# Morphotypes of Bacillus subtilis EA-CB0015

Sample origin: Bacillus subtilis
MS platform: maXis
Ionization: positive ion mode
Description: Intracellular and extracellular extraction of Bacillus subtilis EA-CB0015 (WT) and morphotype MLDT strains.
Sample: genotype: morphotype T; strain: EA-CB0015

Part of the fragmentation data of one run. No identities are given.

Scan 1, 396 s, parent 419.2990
103.0442 [6%]
123.1149 [9%]
129.0992 [6%]
153.0032 [5%]
202.8921 [7%]
203.1442 [6%]
204.1230 [6%]
209.0756 [6%]
243.2459 [5%]
248.1267 [6%]
261.0071 [8%]
284.2537 [7%]
293.1346 [12%]
294.1286 [6%]
297.2770 [100%]
298.2786 [82%]
299.2523 [22%]
300.2599 [7%]
301.1151 [25%]
302.1154 [6%]
313.1992 [6%]
313.2717 [24%]
314.2728 [5%]
322.1117 [5%]
356.2452 [7%]
416.3770 [11%]

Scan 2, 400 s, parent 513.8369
102.0600 [26%]
126.9932 [10%]
132.1031 [28%]
133.0931 [10%]
177.1137 [16%]
185.1652 [13%]
199.1827 [62%]
200.1839 [12%]
201.1204 [39%]
202.1231 [18%]
212.1993 [36%]
213.2034 [23%]
215.1054 [13%]
215.1804 [14%]
227.1767 [74%]
228.1797 [16%]
229.1165 [11%]
245.1841 [28%]
256.2640 [12%]
257.2707 [10%]
283.2555 [15%]
283.2848 [18%]
295.2323 [10%]
314.2357 [21%]
315.2350 [10%]
326.2408 [12%]
327.1999 [11%]
328.1878 [38%]
329.1864 [13%]
341.3065 [18%]
342.2233 [100%]
441.2730 [11%]
442.2701 [19%]
443.2677 [10%]
455.3022 [30%]
512.2836 [14%]

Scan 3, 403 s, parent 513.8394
130.0514 [6%]
132.1031 [20%]
155.0136 [9%]
173.0210 [15%]
185.1693 [13%]
191.1449 [6%]
199.1797 [23%]
201.1221 [23%]
212.1991 [20%]
213.1633 [11%]
227.1783 [24%]
229.1180 [8%]
231.1129 [6%]
243.1356 [9%]
245.1831 [11%]
247.0545 [11%]
256.2602 [9%]
281.2252 [10%]
283.2645 [11%]
296.2192 [12%]
314.2269 [29%]
315.2373 [7%]
324.2121 [9%]
326.2405 [9%]
328.1898 [8%]
341.2987 [100%]
342.2248 [33%]
342.3138 [14%]
343.2057 [9%]
343.2292 [10%]
393.2368 [7%]
413.2809 [6%]
441.2716 [12%]
442.2741 [10%]
455.3031 [18%]
456.3140 [12%]

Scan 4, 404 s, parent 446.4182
132.1049 [10%]
143.9970 [3%]
146.1174 [9%]
171.0103 [3%]
254.9325 [3%]
286.0330 [3%]
322.3381 [5%]
340.3526 [9%]
384.2475 [5%]
384.3218 [6%]
384.3796 [96%]
385.1978 [3%]
385.3373 [3%]
385.3875 [25%]
386.2336 [3%]
444.3368 [8%]
446.4177 [100%]

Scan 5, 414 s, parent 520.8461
102.0587 [23%]
130.0497 [10%]
132.1037 [24%]
156.1054 [9%]
183.1145 [11%]
191.1817 [8%]
197.1287 [10%]
199.1811 [71%]
201.1234 [70%]
202.1258 [17%]
209.1907 [22%]
210.1975 [9%]
213.1597 [21%]
215.1031 [12%]
226.2162 [77%]
227.1739 [86%]
227.2270 [7%]
228.1737 [15%]
229.1167 [40%]
245.1866 [30%]
310.2375 [13%]
311.2253 [7%]
327.2357 [7%]
328.1887 [41%]
328.2404 [26%]
329.1873 [12%]
329.2416 [11%]
338.2286 [19%]
340.2528 [9%]
356.2442 [100%]
357.2460 [26%]
441.2686 [37%]
442.2783 [9%]
451.3279 [8%]
469.3265 [39%]
470.3295 [16%]

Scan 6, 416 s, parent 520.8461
102.0579 [34%]
103.0626 [18%]
107.0908 [9%]
132.1046 [37%]
144.0705 [10%]
155.1223 [15%]
172.0631 [9%]
183.1096 [18%]
185.1699 [10%]
199.1791 [100%]
200.1664 [10%]
200.1833 [10%]
201.1235 [75%]
202.1253 [8%]
213.1639 [37%]
215.1011 [11%]
226.2136 [22%]
227.1755 [70%]
227.2252 [9%]
229.1210 [16%]
245.1847 [22%]
310.2418 [9%]
325.1790 [8%]
326.2451 [20%]
328.1865 [28%]
328.2489 [40%]
329.1889 [13%]
329.2549 [15%]
338.2232 [11%]
354.2296 [8%]
356.2421 [71%]
357.2428 [31%]
377.1482 [8%]
441.2669 [35%]
465.1895 [8%]
469.3250 [19%]

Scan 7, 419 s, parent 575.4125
109.0687 [3%]
133.0915 [6%]
147.0731 [3%]
147.1209 [3%]
149.1002 [4%]
154.0174 [3%]
162.9713 [4%]
184.8982 [3%]
203.0466 [3%]
210.7633 [2%]
217.1620 [3%]
219.1739 [15%]
224.1231 [2%]
231.0025 [3%]
239.0044 [3%]
239.9645 [2%]
247.9913 [2%]
261.0402 [3%]
290.1125 [2%]
300.2889 [25%]
301.2978 [3%]
302.0943 [2%]
371.2478 [2%]
441.2646 [3%]
468.7347 [2%]
507.2728 [8%]
544.2047 [2%]
575.4130 [100%]

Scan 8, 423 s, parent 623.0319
125.9935 [4%]
245.9389 [3%]
269.9398 [4%]
287.9453 [5%]
289.9420 [6%]
290.9288 [3%]
291.9370 [5%]
329.9574 [4%]
331.9525 [11%]
333.9523 [3%]
349.9613 [3%]
351.9581 [9%]
352.9464 [4%]
353.9541 [5%]
373.9613 [4%]
393.9698 [23%]
395.9667 [4%]
411.9795 [3%]
413.9768 [14%]
415.9708 [15%]
455.9873 [22%]
457.9834 [7%]
475.9923 [23%]
476.9933 [3%]
477.9888 [35%]
478.9935 [5%]
540.0052 [100%]
541.0099 [10%]
558.0172 [33%]
559.0185 [4%]
623.0331 [70%]

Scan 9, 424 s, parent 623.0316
125.9953 [5%]
269.9361 [5%]
287.9479 [4%]
289.9443 [10%]
291.9398 [4%]
329.9613 [4%]
331.9542 [12%]
333.9494 [4%]
351.9584 [11%]
352.9406 [4%]
353.9551 [6%]
391.9745 [4%]
393.9691 [24%]
395.9678 [4%]
413.9743 [14%]
415.9712 [14%]
455.9872 [22%]
457.9830 [6%]
475.9943 [22%]
477.9884 [41%]
478.9827 [6%]
540.0067 [100%]
541.0084 [14%]
558.0164 [33%]
559.0183 [4%]
623.0319 [98%]

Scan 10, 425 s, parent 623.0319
125.9958 [4%]
204.9732 [3%]
269.9364 [4%]
274.9299 [3%]
287.9472 [3%]
289.9431 [7%]
290.9242 [4%]
291.9388 [5%]
311.9459 [5%]
329.9561 [5%]
331.9526 [12%]
333.9462 [4%]
349.9632 [3%]
351.9601 [9%]
352.9445 [3%]
353.9557 [5%]
371.9644 [3%]
373.9639 [4%]
393.9683 [25%]
394.9697 [3%]
395.9652 [5%]
413.9760 [12%]
415.9714 [14%]
455.9853 [21%]
457.9808 [6%]
475.9913 [27%]
477.9883 [40%]
478.9886 [4%]
540.0059 [100%]
541.0082 [14%]
558.0154 [36%]
559.0195 [5%]
602.0229 [3%]
623.0318 [81%]

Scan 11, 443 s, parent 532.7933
102.0604 [8%]
132.1064 [11%]
135.1184 [5%]
177.1677 [5%]
181.0920 [4%]
195.1792 [5%]
228.2308 [100%]
229.2371 [26%]
236.0772 [6%]
245.1907 [4%]
264.0675 [5%]
304.1170 [8%]
305.1953 [4%]
324.2152 [7%]
328.1567 [4%]
330.1278 [9%]
354.1492 [4%]
354.1740 [5%]
372.1733 [10%]
373.2059 [5%]
399.1910 [6%]
401.1784 [5%]
425.2071 [9%]
441.2183 [9%]
465.1930 [5%]
471.1904 [4%]
481.2115 [4%]
483.2147 [12%]
484.2101 [5%]
485.2035 [7%]
495.1796 [5%]
497.1865 [11%]
498.1924 [5%]
499.1763 [15%]
510.2214 [7%]
530.4060 [44%]

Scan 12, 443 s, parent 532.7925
95.0912 [5%]
102.0604 [5%]
102.0962 [4%]
132.1033 [17%]
177.1675 [5%]
190.0692 [6%]
195.1744 [4%]
218.0713 [6%]
227.1705 [5%]
228.2333 [100%]
229.2400 [16%]
245.1001 [4%]
245.1807 [10%]
256.2643 [8%]
264.0662 [7%]
305.1781 [8%]
324.2176 [12%]
354.1319 [4%]
363.2115 [5%]
382.1645 [5%]
399.1917 [7%]
425.2017 [10%]
428.2000 [5%]
453.2079 [4%]
465.1831 [4%]
469.1885 [5%]
480.1610 [4%]
483.2220 [10%]
485.2036 [7%]
497.1818 [5%]
498.2105 [5%]
499.1887 [5%]
500.7951 [4%]
511.2174 [4%]
512.2106 [5%]
530.4005 [30%]

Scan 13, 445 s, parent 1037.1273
199.1818 [5%]
227.1752 [5%]
229.1119 [6%]
245.1839 [7%]
299.0598 [4%]
326.2479 [4%]
328.1836 [5%]
342.1994 [5%]
360.2085 [5%]
441.2726 [18%]
442.2788 [6%]
455.3103 [11%]
459.2280 [7%]
459.2677 [4%]
536.3375 [4%]
554.3460 [6%]
562.3734 [4%]
568.4003 [10%]
572.3521 [4%]
667.4584 [6%]
677.4320 [4%]
680.4281 [4%]
685.3988 [7%]
685.4494 [26%]
686.4586 [9%]
699.4406 [4%]
703.4019 [8%]
704.4138 [5%]
1008.6639 [17%]
1009.6838 [8%]
1010.6929 [4%]
1031.6475 [13%]
1032.5645 [7%]
1032.6531 [100%]
1033.6628 [56%]
1034.6604 [15%]

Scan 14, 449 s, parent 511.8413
95.0904 [11%]
102.0577 [22%]
130.0571 [11%]
132.1044 [23%]
170.1221 [9%]
177.1625 [13%]
183.1127 [13%]
184.1195 [8%]
195.1738 [29%]
199.1800 [100%]
200.1754 [13%]
201.1228 [54%]
212.2013 [12%]
227.1767 [53%]
228.1787 [15%]
229.1190 [66%]
245.1756 [11%]
256.2627 [23%]
283.2047 [14%]
283.2672 [36%]
284.2658 [10%]
285.1437 [9%]
296.1984 [21%]
297.2320 [8%]
306.1995 [10%]
314.2277 [11%]
324.2157 [58%]
340.2663 [14%]
342.2023 [77%]
343.2025 [12%]
360.2031 [11%]
409.2807 [14%]
437.3015 [16%]
455.2359 [9%]
455.2812 [35%]
509.4559 [10%]

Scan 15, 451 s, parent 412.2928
95.0879 [9%]
97.1067 [11%]
98.9880 [6%]
101.1106 [9%]
109.0800 [7%]
109.1082 [7%]
111.1191 [16%]
112.0745 [8%]
129.1022 [16%]
139.1465 [6%]
151.1493 [8%]
177.1664 [6%]
186.1125 [12%]
195.1073 [5%]
204.1238 [8%]
213.1854 [5%]
215.9569 [5%]
229.2163 [7%]
243.2285 [9%]
262.2578 [7%]
266.0777 [25%]
283.1047 [15%]
284.0909 [42%]
285.2404 [100%]
287.2379 [6%]
299.2598 [67%]
300.2507 [9%]
301.1157 [94%]
301.2673 [6%]
302.1142 [8%]
311.1869 [5%]
313.2732 [46%]
314.2737 [15%]
340.1131 [18%]
357.1454 [8%]
358.1379 [7%]

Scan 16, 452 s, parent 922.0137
166.1670 [3%]
183.1116 [3%]
199.1804 [4%]
219.2086 [6%]
228.1824 [3%]
239.2382 [3%]
246.1892 [4%]
283.0753 [5%]
283.1509 [3%]
286.2998 [3%]
287.9008 [3%]
301.1163 [5%]
309.1033 [3%]
379.0050 [4%]
441.2605 [5%]
474.3347 [4%]
523.4685 [7%]
537.4570 [4%]
537.4930 [10%]
538.5022 [3%]
540.3786 [3%]
565.9624 [3%]
568.3940 [7%]
667.4684 [4%]
789.9960 [4%]
824.6027 [4%]
837.5855 [3%]
839.6472 [3%]
922.0123 [100%]

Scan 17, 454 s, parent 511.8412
102.0590 [11%]
130.0526 [16%]
132.1030 [10%]
135.1178 [11%]
183.1142 [12%]
185.1669 [25%]
191.1788 [14%]
199.1814 [80%]
200.1810 [11%]
201.1219 [53%]
202.1272 [16%]
209.1899 [26%]
213.1613 [11%]
215.1032 [10%]
226.2133 [12%]
227.1743 [100%]
229.1173 [36%]
245.1828 [15%]
295.2381 [10%]
296.1965 [19%]
310.2365 [20%]
326.2389 [11%]
328.1853 [51%]
328.2414 [13%]
329.1936 [8%]
338.2299 [49%]
342.1999 [27%]
356.2444 [24%]
360.2127 [9%]
395.2658 [11%]
441.2681 [38%]
441.3290 [7%]
442.2698 [8%]
451.3135 [9%]
455.2870 [8%]
469.3195 [17%]

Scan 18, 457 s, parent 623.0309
269.9352 [4%]
274.9309 [4%]
287.9474 [4%]
289.9436 [6%]
290.9265 [7%]
329.9557 [4%]
331.9522 [10%]
333.9480 [4%]
351.9568 [10%]
353.9526 [5%]
371.9663 [4%]
373.9602 [4%]
393.9709 [19%]
395.9702 [5%]
413.9752 [17%]
415.9708 [15%]
455.9864 [18%]
457.9768 [7%]
475.9905 [22%]
477.9886 [42%]
478.9878 [5%]
540.0051 [100%]
541.0052 [13%]
558.0149 [35%]
559.0165 [4%]
623.0313 [96%]

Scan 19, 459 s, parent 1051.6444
201.1058 [5%]
227.1750 [11%]
229.1208 [6%]
326.2410 [6%]
328.1870 [13%]
338.2211 [7%]
339.2276 [6%]
342.2076 [6%]
356.2400 [7%]
357.2544 [7%]
441.2713 [28%]
442.2695 [6%]
451.3201 [12%]
455.2841 [5%]
469.3263 [15%]
470.3271 [5%]
536.3264 [7%]
554.3500 [5%]
554.4492 [6%]
564.4145 [7%]
572.3622 [6%]
582.4012 [13%]
681.4763 [9%]
682.4856 [5%]
685.4491 [39%]
686.4522 [14%]
766.5121 [5%]
909.5992 [8%]
1022.6128 [6%]
1022.6884 [25%]
1023.6929 [14%]
1045.6619 [6%]
1046.6659 [82%]
1047.6719 [100%]
1048.6689 [36%]
1049.6493 [5%]

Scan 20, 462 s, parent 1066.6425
127.0483 [7%]
228.1790 [6%]
243.1308 [5%]
329.1840 [5%]
338.2277 [6%]
344.0897 [5%]
363.9296 [7%]
365.2451 [5%]
395.2686 [6%]
456.2969 [5%]
501.1908 [5%]
511.2281 [5%]
536.2529 [7%]
536.2916 [7%]
547.3926 [6%]
557.3606 [8%]
564.4179 [5%]
595.2965 [5%]
636.0363 [6%]
685.4435 [7%]
687.4533 [6%]
724.4468 [5%]
969.6210 [8%]
1022.6532 [9%]
1022.7230 [10%]
1023.7041 [6%]
1031.6575 [6%]
1044.6659 [7%]
1044.7072 [11%]
1045.6682 [8%]
1048.6327 [14%]
1050.6321 [5%]
1061.6841 [5%]
1062.6498 [9%]
1063.5548 [9%]
1066.6382 [100%]

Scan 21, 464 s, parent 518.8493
102.0579 [22%]
121.1067 [10%]
130.0547 [19%]
135.1146 [8%]
141.1006 [13%]
149.1297 [8%]
154.1598 [15%]
191.1810 [8%]
199.1804 [100%]
201.1229 [42%]
209.1903 [21%]
227.1754 [92%]
228.1757 [21%]
229.1196 [40%]
245.1867 [24%]
247.1334 [7%]
267.2417 [13%]
295.2339 [10%]
296.1962 [21%]
310.2326 [22%]
311.2012 [12%]
324.1896 [18%]
338.2314 [32%]
340.2367 [9%]
342.1997 [41%]
343.2108 [9%]
356.2398 [17%]
357.3052 [9%]
409.2824 [14%]
427.2814 [12%]
441.3273 [9%]
451.3085 [15%]
455.2854 [24%]
456.2907 [12%]
457.2911 [14%]
471.2570 [9%]

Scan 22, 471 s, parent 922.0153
123.1201 [5%]
185.1283 [5%]
199.1783 [5%]
226.2002 [5%]
227.1736 [5%]
232.1700 [4%]
245.1938 [4%]
301.1145 [10%]
302.1110 [5%]
333.9890 [4%]
342.1980 [7%]
356.2369 [6%]
377.3014 [5%]
413.9332 [4%]
441.2888 [6%]
465.3328 [6%]
471.3006 [4%]
523.4700 [39%]
524.4809 [19%]
526.3604 [4%]
533.1661 [4%]
564.4092 [4%]
677.9802 [4%]
751.5040 [4%]
790.0045 [5%]
823.5433 [4%]
922.0095 [100%]

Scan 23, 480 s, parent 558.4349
256.2632 [100%]
257.2654 [18%]
558.4348 [35%]

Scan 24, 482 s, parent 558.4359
256.2627 [100%]
257.2656 [15%]
558.4357 [32%]

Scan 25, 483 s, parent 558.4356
256.2626 [100%]
257.2652 [17%]
558.4346 [31%]

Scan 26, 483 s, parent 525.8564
97.0687 [9%]
105.0747 [12%]
109.1070 [16%]
111.0824 [9%]
123.1176 [16%]
130.0520 [12%]
132.1040 [15%]
133.0682 [9%]
133.1036 [97%]
134.1073 [21%]
137.1353 [14%]
183.0942 [14%]
183.1136 [14%]
197.1285 [9%]
199.1809 [91%]
201.1187 [40%]
215.1076 [16%]
215.1349 [9%]
227.1744 [100%]
229.1205 [26%]
237.2231 [26%]
245.1884 [19%]
254.2464 [11%]
285.1407 [9%]
296.1388 [9%]
328.1866 [48%]
338.2696 [11%]
342.1993 [32%]
360.2160 [12%]
366.2578 [33%]
384.2710 [9%]
385.2736 [10%]
441.2686 [19%]
497.3525 [9%]
498.3637 [9%]
523.4701 [45%]

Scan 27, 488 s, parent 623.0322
125.9956 [4%]
204.9784 [3%]
269.9371 [5%]
287.9470 [5%]
289.9431 [7%]
290.9273 [4%]
291.9406 [4%]
292.9218 [4%]
311.9456 [5%]
329.9552 [6%]
331.9518 [15%]
333.9468 [4%]
351.9596 [10%]
352.9478 [3%]
353.9528 [5%]
371.9626 [3%]
373.9590 [5%]
391.9715 [3%]
393.9689 [23%]
395.9648 [4%]
411.9813 [4%]
413.9764 [15%]
415.9728 [16%]
455.9858 [17%]
457.9850 [6%]
475.9922 [24%]
477.9883 [41%]
478.9872 [4%]
494.0036 [3%]
540.0045 [100%]
541.0066 [12%]
558.0145 [29%]
559.0189 [4%]
602.0278 [4%]
623.0323 [90%]

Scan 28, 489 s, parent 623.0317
125.9941 [6%]
204.9748 [4%]
245.9362 [3%]
248.9795 [4%]
269.9363 [4%]
287.9463 [6%]
289.9414 [7%]
290.9282 [7%]
291.9377 [6%]
292.9258 [3%]
309.9481 [5%]
311.9489 [4%]
329.9556 [4%]
331.9522 [13%]
333.9510 [5%]
351.9586 [12%]
352.9490 [4%]
353.9541 [6%]
371.9687 [3%]
373.9617 [7%]
393.9696 [25%]
395.9679 [6%]
413.9759 [17%]
415.9694 [13%]
416.9599 [4%]
455.9871 [21%]
457.9827 [9%]
475.9937 [23%]
476.9943 [3%]
477.9886 [44%]
478.9875 [4%]
540.0056 [100%]
541.0040 [12%]
558.0159 [36%]
559.0172 [5%]
623.0322 [83%]

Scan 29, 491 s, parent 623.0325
125.9934 [3%]
245.9390 [3%]
248.9786 [3%]
269.9380 [7%]
287.9453 [6%]
289.9433 [8%]
290.9265 [5%]
291.9381 [6%]
292.9224 [4%]
309.9495 [4%]
311.9432 [4%]
329.9575 [3%]
331.9512 [17%]
333.9469 [6%]
351.9597 [11%]
352.9434 [4%]
353.9548 [7%]
371.9695 [4%]
373.9619 [5%]
391.9716 [4%]
393.9691 [27%]
395.9653 [5%]
413.9747 [22%]
415.9716 [17%]
416.9608 [4%]
455.9881 [21%]
457.9821 [7%]
475.9922 [26%]
477.9877 [46%]
478.9908 [5%]
540.0061 [100%]
541.0073 [9%]
558.0172 [40%]
559.0177 [4%]
623.0316 [78%]

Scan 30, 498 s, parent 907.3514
119.0880 [2%]
198.9727 [1%]
515.1995 [1%]
649.2064 [1%]
739.4631 [1%]
768.2970 [1%]
769.2885 [1%]
808.3171 [1%]
809.3354 [1%]
886.3782 [2%]
887.3776 [1%]
888.3759 [1%]
907.3524 [100%]
